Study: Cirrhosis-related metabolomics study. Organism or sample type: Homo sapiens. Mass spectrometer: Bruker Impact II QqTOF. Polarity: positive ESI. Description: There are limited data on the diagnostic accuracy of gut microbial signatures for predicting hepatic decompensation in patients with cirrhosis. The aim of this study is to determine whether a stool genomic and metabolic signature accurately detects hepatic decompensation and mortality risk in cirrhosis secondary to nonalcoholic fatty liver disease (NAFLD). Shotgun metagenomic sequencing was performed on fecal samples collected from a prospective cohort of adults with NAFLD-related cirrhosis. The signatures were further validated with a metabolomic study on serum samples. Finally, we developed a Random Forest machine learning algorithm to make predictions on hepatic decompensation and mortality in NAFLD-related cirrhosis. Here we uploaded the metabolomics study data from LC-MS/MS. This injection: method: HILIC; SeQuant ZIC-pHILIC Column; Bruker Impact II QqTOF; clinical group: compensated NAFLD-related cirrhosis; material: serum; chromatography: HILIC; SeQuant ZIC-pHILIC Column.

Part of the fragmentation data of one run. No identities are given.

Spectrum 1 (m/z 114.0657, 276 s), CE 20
strong (>30%): 70.0658

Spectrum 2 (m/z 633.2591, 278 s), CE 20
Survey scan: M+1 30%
strong (>30%): 633.2560
medium (5-30%): 89.0593 133.0878 299.1380

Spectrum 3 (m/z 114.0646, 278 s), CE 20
strong (>30%): 114.0660

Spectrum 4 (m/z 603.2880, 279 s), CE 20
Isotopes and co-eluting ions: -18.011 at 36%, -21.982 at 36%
strong (>30%): 153.0663 341.3031

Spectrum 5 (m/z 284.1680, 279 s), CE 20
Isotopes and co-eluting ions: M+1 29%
strong (>30%): 89.0604 103.0393
medium (5-30%): 267.1414

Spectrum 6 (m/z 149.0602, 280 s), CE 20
strong (>30%): 86.0603

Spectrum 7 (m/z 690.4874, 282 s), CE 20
strong (>30%): 89.0600 103.0755 133.0873 147.1028 177.1130
medium (5-30%): 184.0740

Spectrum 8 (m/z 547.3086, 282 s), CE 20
strong (>30%): 104.1078 184.0742 414.3011 432.3120 544.3423 545.3448
medium (5-30%): 105.1106 185.0780 412.2814 415.3046 430.2975

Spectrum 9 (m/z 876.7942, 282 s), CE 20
strong (>30%): 87.0805 89.0596 103.0756 133.0869 496.3348 603.5319

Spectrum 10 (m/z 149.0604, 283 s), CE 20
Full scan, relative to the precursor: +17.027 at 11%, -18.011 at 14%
strong (>30%): 86.0605

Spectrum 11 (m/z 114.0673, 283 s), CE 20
strong (>30%): 70.0649

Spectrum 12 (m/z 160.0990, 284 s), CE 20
strong (>30%): 100.0759

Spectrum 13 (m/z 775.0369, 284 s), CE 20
strong (>30%): 89.0599 103.0757 133.0864 147.1027
medium (5-30%): 99.0805 101.0601 117.0916 177.1125 191.1287

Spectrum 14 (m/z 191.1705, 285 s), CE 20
strong (>30%): 130.0660
medium (5-30%): 95.0855 176.0713

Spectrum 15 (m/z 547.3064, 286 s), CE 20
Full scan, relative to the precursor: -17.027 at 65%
strong (>30%): 104.1074 184.0738 414.3014 432.3113 544.3423 545.3451
medium (5-30%): 185.0775 197.0811 412.2790 415.3050 433.3156 449.3361

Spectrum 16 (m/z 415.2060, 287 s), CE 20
strong (>30%): 119.0861

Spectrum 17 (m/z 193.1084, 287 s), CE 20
strong (>30%): 130.0664 176.0711
medium (5-30%): 95.0862

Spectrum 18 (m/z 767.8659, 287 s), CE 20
strong (>30%): 89.0601 103.0756 133.0862
medium (5-30%): 87.0808 145.1225 147.1031 159.1384 177.1132 191.1295

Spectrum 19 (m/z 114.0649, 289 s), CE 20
strong (>30%): 70.0652 114.0666

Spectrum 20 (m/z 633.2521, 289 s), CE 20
strong (>30%): 633.2584
medium (5-30%): 89.0603 299.1392

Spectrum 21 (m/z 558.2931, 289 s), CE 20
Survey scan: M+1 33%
strong (>30%): 347.2222
medium (5-30%): 329.2103 348.2300

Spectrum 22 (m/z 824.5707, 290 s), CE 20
strong (>30%): 89.0598 103.0753 133.0873 147.1032 177.1127 496.3424 522.3610
medium (5-30%): 87.0805 101.0959 191.1286

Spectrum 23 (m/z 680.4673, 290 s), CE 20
strong (>30%): 89.0603 103.0764 133.0862 153.0666 663.4578 664.4582
medium (5-30%): 147.1023 161.1160 607.3925

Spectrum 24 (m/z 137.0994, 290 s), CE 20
strong (>30%): 92.0492

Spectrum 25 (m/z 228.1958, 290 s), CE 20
strong (>30%): 95.0859

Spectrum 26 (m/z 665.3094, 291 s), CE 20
strong (>30%): 89.0605 103.0760 133.0868 147.1032 448.3064 647.2462

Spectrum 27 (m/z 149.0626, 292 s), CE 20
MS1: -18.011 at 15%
strong (>30%): 86.0603

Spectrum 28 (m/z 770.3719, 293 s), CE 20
strong (>30%): 89.0596 103.0757 133.0867 147.1024
medium (5-30%): 85.0652 117.0912 177.1131 191.1291

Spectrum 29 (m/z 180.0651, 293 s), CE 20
strong (>30%): 105.0340

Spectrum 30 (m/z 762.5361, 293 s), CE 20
strong (>30%): 89.0601 103.0759 133.0867 147.1026 177.1121 184.0745 191.1287 759.5768 760.5829
medium (5-30%): 87.0805 115.1136 131.1065 205.1437

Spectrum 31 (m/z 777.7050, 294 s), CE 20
strong (>30%): 89.0599 103.0752 133.0866 147.1026
medium (5-30%): 87.0804 101.0966 145.1250 159.1401 177.1126 191.1280 205.1442 414.3058

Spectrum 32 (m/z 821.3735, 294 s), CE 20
strong (>30%): 89.0600 103.0748 133.0872 147.1044 520.3420 522.3594
medium (5-30%): 73.0657 177.1123 235.1560

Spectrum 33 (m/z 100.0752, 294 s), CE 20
strong (>30%): 100.0759

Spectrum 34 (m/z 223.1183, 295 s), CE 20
strong (>30%): 85.0288 103.0398 108.0530 122.0695 150.0645 168.0740 186.0852

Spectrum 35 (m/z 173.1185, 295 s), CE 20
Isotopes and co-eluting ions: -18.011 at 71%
strong (>30%): 130.0660

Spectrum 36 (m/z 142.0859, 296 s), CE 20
strong (>30%): 86.0599

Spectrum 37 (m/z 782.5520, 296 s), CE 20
strong (>30%): 89.0597 133.0869 184.0730
medium (5-30%): 87.0807 101.0970 103.0763 117.0918 131.1063 145.1239 147.1028 177.1142 191.1270 432.3103 780.5527

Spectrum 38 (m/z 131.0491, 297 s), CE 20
strong (>30%): 86.0970 103.0545 105.0452

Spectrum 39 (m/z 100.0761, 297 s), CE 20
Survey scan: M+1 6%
strong (>30%): 100.0764

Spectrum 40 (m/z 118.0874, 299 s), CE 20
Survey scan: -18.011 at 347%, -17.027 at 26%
strong (>30%): 72.0810

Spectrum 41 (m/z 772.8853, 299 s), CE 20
strong (>30%): 89.0596 103.0761 133.0871 147.1031 177.1117 191.1279
medium (5-30%): 73.0648 87.0808 101.0609 101.0971 145.1225 205.1448

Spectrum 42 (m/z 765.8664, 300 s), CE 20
strong (>30%): 89.0598 103.0754 133.0869 147.1037
medium (5-30%): 85.0649 87.0804 90.0629 101.0963 129.0912 177.1129 191.1279

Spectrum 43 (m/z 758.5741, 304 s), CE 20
strong (>30%): 89.0602 103.0750 133.0865 184.0739 758.5687
medium (5-30%): 73.0647 85.0646 87.0807 101.0606 117.0928 129.0921 145.1230 147.1026 159.1397 177.1122 191.1280

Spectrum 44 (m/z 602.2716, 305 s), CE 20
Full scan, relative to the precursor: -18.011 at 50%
strong (>30%): 299.1380
medium (5-30%): 153.0673 300.1399 303.1359 341.3087 602.2654

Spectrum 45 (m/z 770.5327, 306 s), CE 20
strong (>30%): 89.0595 103.0753 133.0867 147.1019
medium (5-30%): 73.0647 87.0809 101.0601 101.0959 117.0919 145.1228 159.1391 177.1131 191.1270 205.1425

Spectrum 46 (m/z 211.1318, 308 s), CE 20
strong (>30%): 135.0462 136.0764 151.0997

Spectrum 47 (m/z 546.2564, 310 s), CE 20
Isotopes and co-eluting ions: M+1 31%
strong (>30%): 104.1073 184.0735 197.0817 414.3024 544.3416
medium (5-30%): 185.0791 198.0829 335.1851 336.1882 353.1928 415.3022 416.3093 432.3129 433.3138 449.3362 450.3259
weak (<5%): 546.2642

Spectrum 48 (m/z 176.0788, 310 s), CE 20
strong (>30%): 72.0807 87.0265 131.9946 159.0484

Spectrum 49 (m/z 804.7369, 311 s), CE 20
strong (>30%): 89.0601 103.0755 133.0870 147.1026 177.1138 184.0737
medium (5-30%): 85.0650 87.0808 101.0955 115.1127 117.0921 159.1390 161.1188 191.1275

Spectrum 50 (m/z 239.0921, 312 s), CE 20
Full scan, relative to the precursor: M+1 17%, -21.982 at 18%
strong (>30%): 85.0287 101.0599 103.0393 105.0340 145.0504 179.0708 193.0867 239.0893

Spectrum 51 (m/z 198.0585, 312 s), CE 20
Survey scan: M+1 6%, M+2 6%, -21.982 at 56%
strong (>30%): 180.0482

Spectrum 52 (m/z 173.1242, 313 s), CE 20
strong (>30%): 87.0263 95.0863

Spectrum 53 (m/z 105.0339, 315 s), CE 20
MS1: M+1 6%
strong (>30%): 105.0443

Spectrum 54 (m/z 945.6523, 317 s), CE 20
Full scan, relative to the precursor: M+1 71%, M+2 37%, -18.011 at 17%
strong (>30%): 496.3411
medium (5-30%): 494.3261 497.3426 498.3437
weak (<5%): 89.0600 103.0761 133.0867 450.3213 495.3279 945.6488

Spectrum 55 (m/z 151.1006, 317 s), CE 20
strong (>30%): 92.0496 108.0448 136.0408
medium (5-30%): 80.0497 86.0601 110.0607

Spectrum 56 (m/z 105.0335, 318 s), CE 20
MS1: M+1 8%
strong (>30%): 105.0457

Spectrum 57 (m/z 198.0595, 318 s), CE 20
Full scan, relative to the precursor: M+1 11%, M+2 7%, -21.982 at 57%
strong (>30%): 105.0340

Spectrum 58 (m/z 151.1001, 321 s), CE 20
strong (>30%): 92.0494 108.0451 136.0406
medium (5-30%): 86.0598 136.0765

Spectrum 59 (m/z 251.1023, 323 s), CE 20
strong (>30%): 88.0396 146.0614

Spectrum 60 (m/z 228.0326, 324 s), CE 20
strong (>30%): 95.0865 103.0389
